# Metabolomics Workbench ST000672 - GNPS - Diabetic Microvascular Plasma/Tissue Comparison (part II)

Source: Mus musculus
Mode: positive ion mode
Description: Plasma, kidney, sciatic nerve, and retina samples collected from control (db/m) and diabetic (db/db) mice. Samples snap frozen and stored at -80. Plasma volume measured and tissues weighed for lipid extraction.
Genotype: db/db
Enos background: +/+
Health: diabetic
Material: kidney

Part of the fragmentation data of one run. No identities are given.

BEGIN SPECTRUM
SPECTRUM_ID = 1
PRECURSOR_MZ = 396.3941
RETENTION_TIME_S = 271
#,ProductMz,RelativeIntensity
1,59.0633,100
2,338.3429,16
3,396.3943,79
END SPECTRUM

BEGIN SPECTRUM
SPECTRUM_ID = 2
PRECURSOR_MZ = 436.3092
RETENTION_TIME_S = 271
#,ProductMz,RelativeIntensity
1,71.0923,2
2,113.1320,3
3,149.0228,85
4,167.0315,13
5,261.1464,7
6,279.1534,8
7,279.1691,4
8,290.1747,2
9,374.2688,8
10,376.2868,100
11,377.2437,2
12,391.2838,98
13,392.1713,3
14,419.3177,5
END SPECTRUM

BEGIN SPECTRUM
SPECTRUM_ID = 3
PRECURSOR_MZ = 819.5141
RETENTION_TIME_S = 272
#,ProductMz,RelativeIntensity
1,145.0921,2
2,184.0674,2
3,184.0767,8
4,293.2289,5
5,336.2153,4
6,337.2713,94
7,361.2641,6
8,361.2843,3
9,385.2724,70
10,429.2406,10
11,429.2693,2
12,457.2343,3
13,458.2339,3
14,483.2545,2
15,640.4894,3
16,647.4873,7
17,647.5126,4
18,760.4473,4
19,801.4490,3
20,801.5145,14
21,819.5105,100
END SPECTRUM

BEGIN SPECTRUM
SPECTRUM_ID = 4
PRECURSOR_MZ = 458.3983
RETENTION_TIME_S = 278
#,ProductMz,RelativeIntensity
1,83.0920,38
2,88.1147,93
3,100.1125,54
4,157.0770,22
5,157.0852,37
6,163.1508,8
7,286.1702,20
8,398.2851,95
9,398.3112,89
10,441.2857,37
11,441.3242,75
12,441.3509,12
13,441.4081,100
END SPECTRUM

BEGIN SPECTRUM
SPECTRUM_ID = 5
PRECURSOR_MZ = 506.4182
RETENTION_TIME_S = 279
#,ProductMz,RelativeIntensity
1,88.1133,67
2,116.1445,4
3,171.1564,2
4,200.9237,2
5,433.3902,3
6,446.2943,2
7,506.4174,100
END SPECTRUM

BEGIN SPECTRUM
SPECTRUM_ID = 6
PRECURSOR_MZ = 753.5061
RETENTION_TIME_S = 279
#,ProductMz,RelativeIntensity
1,132.1476,3
2,184.0712,5
3,263.2442,5
4,327.2843,4
5,335.2621,11
6,337.2731,100
7,339.2863,7
8,413.2714,2
9,413.2914,2
10,695.5159,4
11,735.4907,36
12,753.4985,86
END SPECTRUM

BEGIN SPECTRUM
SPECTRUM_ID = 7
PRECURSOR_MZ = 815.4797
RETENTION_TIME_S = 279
#,ProductMz,RelativeIntensity
1,184.0757,8
2,185.0703,1
3,337.2684,1
4,338.2728,1
5,339.2809,1
6,341.2843,1
7,342.3176,1
8,359.2451,1
9,360.2798,1
10,363.2860,2
11,413.2843,1
12,425.3338,1
13,425.3539,1
14,461.1979,3
15,478.3765,1
16,479.2149,3
17,632.4911,2
18,674.5140,1
19,756.4733,1
20,756.5004,2
21,757.5431,1
22,781.5494,1
23,797.5516,1
24,797.6712,1
25,798.5077,1
26,813.0519,1
27,813.1122,1
28,815.4785,100
END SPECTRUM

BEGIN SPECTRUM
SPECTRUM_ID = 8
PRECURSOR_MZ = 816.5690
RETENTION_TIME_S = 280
#,ProductMz,RelativeIntensity
1,184.0720,11
2,337.2757,1
3,341.2882,1
4,461.1922,2
5,480.2151,1
6,633.4866,1
7,633.5168,1
8,644.4753,1
9,675.4940,1
10,728.4766,1
11,757.4952,3
12,758.5461,2
13,782.5519,2
14,782.5746,1
15,782.6052,1
16,798.5506,5
17,798.5750,1
18,816.5684,100
END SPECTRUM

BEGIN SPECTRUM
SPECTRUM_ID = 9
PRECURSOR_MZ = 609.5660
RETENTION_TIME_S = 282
#,ProductMz,RelativeIntensity
1,59.0639,25
2,88.1138,12
3,100.1130,13
4,184.0732,9
5,197.0873,13
6,204.9816,8
7,218.1127,14
8,269.1197,9
9,272.2230,12
10,272.2381,32
11,317.1063,23
12,327.1826,8
13,377.1290,11
14,413.2589,14
15,414.2652,11
16,489.2494,100
17,489.8110,9
18,533.5060,22
19,536.4360,10
20,549.2707,35
21,549.3341,27
22,549.3873,25
23,549.5023,10
24,551.3821,22
25,568.4303,13
26,574.5096,10
27,591.4321,10
28,591.4537,8
29,591.5148,36
30,592.3431,8
31,592.3696,8
32,592.4141,16
33,592.4478,40
34,592.5043,18
35,592.5595,8
36,607.5244,10
END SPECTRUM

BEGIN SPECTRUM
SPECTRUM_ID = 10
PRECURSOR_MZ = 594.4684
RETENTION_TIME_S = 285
#,ProductMz,RelativeIntensity
1,88.1137,3
2,104.1084,5
3,124.9958,2
4,161.1306,3
5,184.0729,27
6,215.1753,4
7,371.1050,4
8,397.3791,100
9,457.0136,5
10,487.0534,12
11,559.4149,2
12,559.4497,2
13,576.4363,16
14,577.4037,3
15,577.4393,6
END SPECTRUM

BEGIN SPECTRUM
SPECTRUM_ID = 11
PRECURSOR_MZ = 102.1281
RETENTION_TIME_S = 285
#,ProductMz,RelativeIntensity
1,57.0745,1
2,58.0695,2
3,60.0480,44
4,60.0846,32
5,102.1296,100
END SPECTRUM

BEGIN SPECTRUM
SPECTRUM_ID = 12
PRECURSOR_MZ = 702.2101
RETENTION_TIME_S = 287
#,ProductMz,RelativeIntensity
1,73.0491,1
2,124.9960,1
3,147.0663,2
4,149.0520,1
5,184.0723,17
6,185.0740,3
7,207.0351,5
8,223.0601,10
9,248.9868,1
10,250.9763,1
11,266.9977,10
12,281.0500,21
13,297.0830,8
14,312.3427,2
15,315.0974,3
16,341.0106,18
17,341.0323,10
18,355.0681,49
19,371.1002,35
20,371.1224,1
21,389.1183,1
22,429.0890,31
23,445.1190,36
24,463.1327,2
25,519.1418,4
26,642.4094,2
27,651.1292,2
28,651.1624,2
29,667.1720,10
30,684.5408,6
31,685.1861,2
32,702.2093,100
END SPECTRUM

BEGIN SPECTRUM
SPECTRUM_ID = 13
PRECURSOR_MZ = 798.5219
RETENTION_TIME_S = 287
#,ProductMz,RelativeIntensity
1,149.0234,24
2,167.0340,7
3,184.0731,25
4,261.1461,3
5,279.1598,8
6,339.2887,2
7,391.2833,100
8,408.3171,3
9,598.4769,3
10,598.4951,2
11,623.4957,3
12,625.5141,4
13,639.4972,3
14,657.5084,20
15,739.4778,4
16,762.5146,2
17,780.4877,3
18,780.5475,35
END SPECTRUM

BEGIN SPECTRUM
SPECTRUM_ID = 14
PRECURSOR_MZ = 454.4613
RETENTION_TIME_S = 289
#,ProductMz,RelativeIntensity
1,88.1141,13
2,301.1425,5
3,413.2631,100
4,437.3513,2
5,437.4323,42
6,454.4644,25
END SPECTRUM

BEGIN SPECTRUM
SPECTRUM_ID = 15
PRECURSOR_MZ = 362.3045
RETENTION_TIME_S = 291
#,ProductMz,RelativeIntensity
1,88.1136,5
2,91.0563,33
3,95.0874,6
4,115.0567,5
5,117.0683,18
6,129.0710,12
7,131.0806,4
8,141.0678,9
9,143.0871,8
10,145.1046,7
11,159.1168,3
12,161.1332,3
13,164.0794,3
14,171.1114,3
15,172.9427,3
16,183.0709,4
17,183.1148,4
18,193.1555,4
19,201.1602,4
20,211.1473,7
21,229.1608,4
22,235.2040,5
23,240.9841,6
24,241.9845,5
25,253.2407,4
26,257.1904,4
27,261.1549,3
28,261.1708,3
29,279.1843,6
30,279.2252,3
31,302.0433,3
32,309.2558,28
33,327.2703,100
34,345.1788,7
35,345.2090,4
36,362.3015,53
END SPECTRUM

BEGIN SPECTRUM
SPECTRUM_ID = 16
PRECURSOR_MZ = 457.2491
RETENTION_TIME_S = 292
#,ProductMz,RelativeIntensity
1,88.1118,3
2,151.1469,2
3,173.0433,4
4,285.1680,4
5,347.3258,2
6,348.3279,4
7,397.2908,69
8,416.2633,3
9,422.4556,4
10,439.2996,1
11,440.4119,13
12,457.2519,100
END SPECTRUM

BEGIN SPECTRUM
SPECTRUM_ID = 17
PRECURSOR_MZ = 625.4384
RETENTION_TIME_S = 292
#,ProductMz,RelativeIntensity
1,59.0636,3
2,110.1062,1
3,287.2477,1
4,288.2545,2
5,337.2816,1
6,338.2842,3
7,339.2870,1
8,413.2753,1
9,487.3610,2
10,505.2706,4
11,547.2950,1
12,549.5145,3
13,565.3057,2
14,565.3628,1
15,590.4645,2
16,590.5092,2
17,607.3076,1
18,607.8469,2
19,623.3195,1
20,623.3917,2
21,625.4380,100
END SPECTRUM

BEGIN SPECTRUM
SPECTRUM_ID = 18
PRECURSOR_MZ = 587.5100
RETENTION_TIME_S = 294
#,ProductMz,RelativeIntensity
1,250.1780,100
2,587.5117,100
END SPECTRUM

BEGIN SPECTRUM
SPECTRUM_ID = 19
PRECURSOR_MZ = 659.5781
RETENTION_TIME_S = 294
#,ProductMz,RelativeIntensity
1,59.0648,1
2,102.1285,9
3,269.1461,1
4,413.2631,3
5,560.4652,5
6,659.5812,100
END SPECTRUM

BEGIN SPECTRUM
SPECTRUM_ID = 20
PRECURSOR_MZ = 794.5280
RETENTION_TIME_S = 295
#,ProductMz,RelativeIntensity
1,184.0726,12
2,185.0757,2
3,186.0762,1
4,195.0024,1
5,337.2724,1
6,446.9845,1
7,526.4512,1
8,573.4738,1
9,583.2852,1
10,599.5039,13
11,611.4468,2
12,611.4755,1
13,611.5010,1
14,611.5473,1
15,621.4825,10
16,653.4907,3
17,653.5358,2
18,699.2684,1
19,709.5173,2
20,734.4208,1
21,734.4609,1
22,735.4496,6
23,759.3787,1
24,759.5303,1
25,776.5472,1
26,776.5673,2
27,777.4816,1
28,777.5134,1
29,794.5314,100
END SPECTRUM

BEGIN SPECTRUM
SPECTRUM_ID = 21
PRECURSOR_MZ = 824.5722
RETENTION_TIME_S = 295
#,ProductMz,RelativeIntensity
1,184.0729,13
2,624.5136,1
3,641.5079,1
4,765.4866,1
5,790.5614,1
6,790.5962,1
7,806.5596,10
8,821.9513,1
9,824.5756,100
END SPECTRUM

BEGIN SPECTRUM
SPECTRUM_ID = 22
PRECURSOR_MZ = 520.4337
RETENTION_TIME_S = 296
#,ProductMz,RelativeIntensity
1,88.1138,36
2,100.1162,2
3,100.1275,2
4,102.1294,13
5,102.1399,3
6,355.0856,17
7,371.0771,2
8,460.2444,7
9,485.3525,2
10,503.3065,17
11,520.4360,100
END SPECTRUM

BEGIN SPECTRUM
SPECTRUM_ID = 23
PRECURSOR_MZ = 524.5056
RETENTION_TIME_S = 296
#,ProductMz,RelativeIntensity
1,88.1091,6
2,88.1158,11
3,104.1109,8
4,123.1122,2
5,125.0010,4
6,132.1377,5
7,133.1413,2
8,139.1192,2
9,151.1433,4
10,184.0733,29
11,423.2314,4
12,489.4682,40
13,489.5016,3
14,506.3633,11
15,507.4775,100
16,524.5128,33
END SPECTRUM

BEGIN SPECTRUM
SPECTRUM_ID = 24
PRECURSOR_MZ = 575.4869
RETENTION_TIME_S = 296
#,ProductMz,RelativeIntensity
1,292.2056,5
2,515.3353,2
3,558.4590,100
4,575.4917,84
END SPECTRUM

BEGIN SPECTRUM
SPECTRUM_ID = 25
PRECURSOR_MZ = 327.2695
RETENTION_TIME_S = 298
#,ProductMz,RelativeIntensity
1,59.0584,3
2,77.0400,9
3,80.9745,2
4,88.1115,7
5,98.9844,100
6,117.0689,17
7,131.0786,3
8,131.0907,4
9,143.0845,3
10,151.0518,6
11,152.0620,19
12,153.0705,26
13,159.0846,6
14,168.0616,11
15,169.1031,5
16,174.9905,47
17,197.1302,10
18,215.0247,25
19,226.0767,4
20,228.0830,7
21,233.0307,7
22,233.0403,12
23,240.1666,7
24,250.9999,64
25,251.0210,4
26,251.0504,32
27,267.1811,6
28,310.1707,22
END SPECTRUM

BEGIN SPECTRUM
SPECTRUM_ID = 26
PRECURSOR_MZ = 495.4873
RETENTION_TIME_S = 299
#,ProductMz,RelativeIntensity
1,59.0628,5
2,88.1112,2
3,102.1290,7
4,413.2317,3
5,413.2642,100
6,465.2474,5
7,477.4875,6
END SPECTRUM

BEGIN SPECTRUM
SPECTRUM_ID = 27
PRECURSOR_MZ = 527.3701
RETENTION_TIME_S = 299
#,ProductMz,RelativeIntensity
1,59.0696,2
2,175.1445,4
3,467.3488,4
4,527.3708,100
END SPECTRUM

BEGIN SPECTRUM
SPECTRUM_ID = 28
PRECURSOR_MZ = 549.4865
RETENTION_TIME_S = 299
#,ProductMz,RelativeIntensity
1,81.0746,2
2,160.9943,2
3,204.9780,3
4,211.1793,2
5,317.1025,20
6,377.1259,6
7,489.2555,35
8,489.2964,1
9,489.3354,4
10,549.4872,100
END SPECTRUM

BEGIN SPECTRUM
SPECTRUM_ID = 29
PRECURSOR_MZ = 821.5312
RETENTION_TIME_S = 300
#,ProductMz,RelativeIntensity
1,184.0759,5
2,293.2215,1
3,337.2622,1
4,339.2877,39
5,341.1810,1
6,385.2411,1
7,385.2749,20
8,475.2880,1
9,481.2483,2
10,482.2195,1
11,483.2320,1
12,638.4858,4
13,648.5007,15
14,649.5191,3
15,680.4729,6
16,734.4053,5
17,734.6071,1
18,761.4715,2
19,762.4728,4
20,803.5156,2
21,803.5434,2
22,821.5392,100
END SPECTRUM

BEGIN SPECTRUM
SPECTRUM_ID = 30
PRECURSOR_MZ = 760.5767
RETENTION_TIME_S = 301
#,ProductMz,RelativeIntensity
1,86.1035,1
2,125.0028,1
3,166.0680,1
4,184.0725,22
5,185.0710,1
6,306.2785,1
7,307.2789,1
8,413.2827,1
9,549.5025,1
10,575.4935,3
11,601.5039,1
12,601.5207,3
13,619.4684,11
14,619.4990,1
15,619.5346,1
16,702.4980,11
17,742.5026,1
18,742.5367,1
19,742.5748,1
20,743.5240,1
21,760.5729,100
END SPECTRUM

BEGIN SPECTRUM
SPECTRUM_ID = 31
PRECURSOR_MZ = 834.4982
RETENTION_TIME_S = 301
#,ProductMz,RelativeIntensity
1,109.1015,2
2,184.0733,29
3,236.2405,3
4,264.2659,18
5,264.2767,6
6,363.2977,9
7,474.4573,5
8,474.4785,4
9,476.4713,5
10,492.4778,51
11,510.4643,4
12,510.5006,9
13,649.5191,100
14,654.5265,39
15,672.5335,18
16,693.5068,3
17,735.5463,3
18,738.4161,6
19,775.4233,6
20,775.4587,3
21,775.5080,16
22,776.4966,6
23,776.5386,5
24,776.5576,9
25,798.5341,3
26,816.5762,64
27,817.5389,6
END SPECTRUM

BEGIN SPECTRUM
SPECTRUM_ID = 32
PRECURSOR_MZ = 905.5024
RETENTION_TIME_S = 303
#,ProductMz,RelativeIntensity
1,184.0751,1
2,283.0197,6
3,340.2935,2
4,341.3042,1
5,503.3636,6
6,515.4607,1
7,517.2583,2
8,518.5006,1
9,599.5117,2
10,623.4796,3
11,623.5324,1
12,626.4960,4
13,626.5335,4
14,628.5360,13
15,645.4636,1
16,645.4908,2
17,645.5009,2
18,818.5179,3
19,818.5704,2
20,818.6047,2
21,820.5110,2
22,820.5626,10
23,842.5586,3
24,842.5790,1
25,842.6139,2
26,842.6426,3
27,846.4654,2
28,847.5623,6
29,860.5944,5
30,860.6169,2
31,869.4446,1
32,888.3671,2
33,888.5383,3
34,888.6877,2
35,902.6777,2
36,905.5103,100
END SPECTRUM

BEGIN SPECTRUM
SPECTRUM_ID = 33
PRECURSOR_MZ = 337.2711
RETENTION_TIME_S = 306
#,ProductMz,RelativeIntensity
1,59.0644,1
2,67.0618,4
3,77.0452,1
4,81.0765,5
5,83.0866,1
6,84.0867,5
7,124.0910,2
8,147.1181,1
9,201.0436,10
10,236.1395,2
11,250.1965,3
12,254.1175,5
13,272.0771,2
14,277.1737,2
15,279.0884,13
16,305.1138,3
17,337.2726,100
END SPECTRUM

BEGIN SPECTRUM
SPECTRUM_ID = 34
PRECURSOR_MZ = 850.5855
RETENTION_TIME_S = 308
#,ProductMz,RelativeIntensity
1,184.0721,14
2,575.5082,1
3,792.5877,16
4,832.5808,15
5,850.5925,100
END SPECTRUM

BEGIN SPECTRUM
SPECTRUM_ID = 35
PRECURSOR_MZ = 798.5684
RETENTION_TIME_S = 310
#,ProductMz,RelativeIntensity
1,149.0231,3
2,167.0325,1
3,184.0727,13
4,279.1579,2
5,391.2824,14
6,599.4882,1
7,599.5104,1
8,613.5066,1
9,711.4209,4
10,780.5496,8
11,798.5597,100
END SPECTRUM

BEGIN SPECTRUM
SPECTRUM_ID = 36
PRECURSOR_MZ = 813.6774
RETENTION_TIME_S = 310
#,ProductMz,RelativeIntensity
1,184.0725,25
2,600.4994,2
3,623.4970,5
4,624.5025,60
5,628.5301,7
6,755.5354,3
7,795.6813,2
8,796.5073,4
9,796.5356,7
10,811.0967,2
11,813.6724,100
END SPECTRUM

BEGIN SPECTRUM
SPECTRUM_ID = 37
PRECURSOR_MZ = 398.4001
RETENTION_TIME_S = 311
#,ProductMz,RelativeIntensity
1,55.0551,5
2,59.0629,13
3,71.0870,6
4,85.1078,2
5,129.0931,8
6,139.1114,6
7,143.1112,4
8,163.1502,9
9,171.1361,16
10,181.1606,23
11,185.1547,10
12,185.1653,10
13,191.1777,7
14,199.1692,24
15,213.1838,33
16,227.1995,36
17,241.2215,20
18,255.2254,6
19,255.2360,11
20,283.2540,12
21,283.2671,12
22,297.2806,41
23,311.3073,13
24,353.3631,18
25,363.3512,69
26,380.2217,14
27,381.3694,100
28,381.3849,19
29,398.3982,70
END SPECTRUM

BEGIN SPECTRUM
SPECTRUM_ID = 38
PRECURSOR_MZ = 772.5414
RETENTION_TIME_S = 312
#,ProductMz,RelativeIntensity
1,184.0723,10
2,575.5012,1
3,576.4956,1
4,577.5024,1
5,599.4999,33
6,600.5111,1
7,755.5114,3
8,755.5327,1
9,772.5417,100
END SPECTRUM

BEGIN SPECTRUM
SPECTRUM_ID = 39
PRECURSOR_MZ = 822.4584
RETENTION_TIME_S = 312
#,ProductMz,RelativeIntensity
1,124.9998,3
2,184.0730,39
3,343.1935,15
4,431.1791,3
5,431.2010,3
6,479.1876,6
7,496.3376,4
8,518.2166,5
9,627.5117,3
10,631.4863,3
11,639.5078,2
12,649.5288,4
13,735.4200,100
14,763.4701,3
15,763.5023,6
16,764.5652,7
17,804.5549,25
18,804.5958,4
19,822.4581,67
END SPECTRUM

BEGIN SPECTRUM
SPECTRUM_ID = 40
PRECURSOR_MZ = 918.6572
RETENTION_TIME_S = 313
#,ProductMz,RelativeIntensity
1,59.0647,1
2,262.2516,2
3,500.4524,1
4,518.4924,11
5,518.5372,1
6,536.4865,1
7,536.5129,2
8,650.5507,1
9,680.5119,1
10,680.5474,6
11,698.5612,2
12,723.5160,1
13,842.5390,1
14,842.5979,11
15,860.5778,1
16,860.6041,5
17,915.7695,1
18,918.6514,100
END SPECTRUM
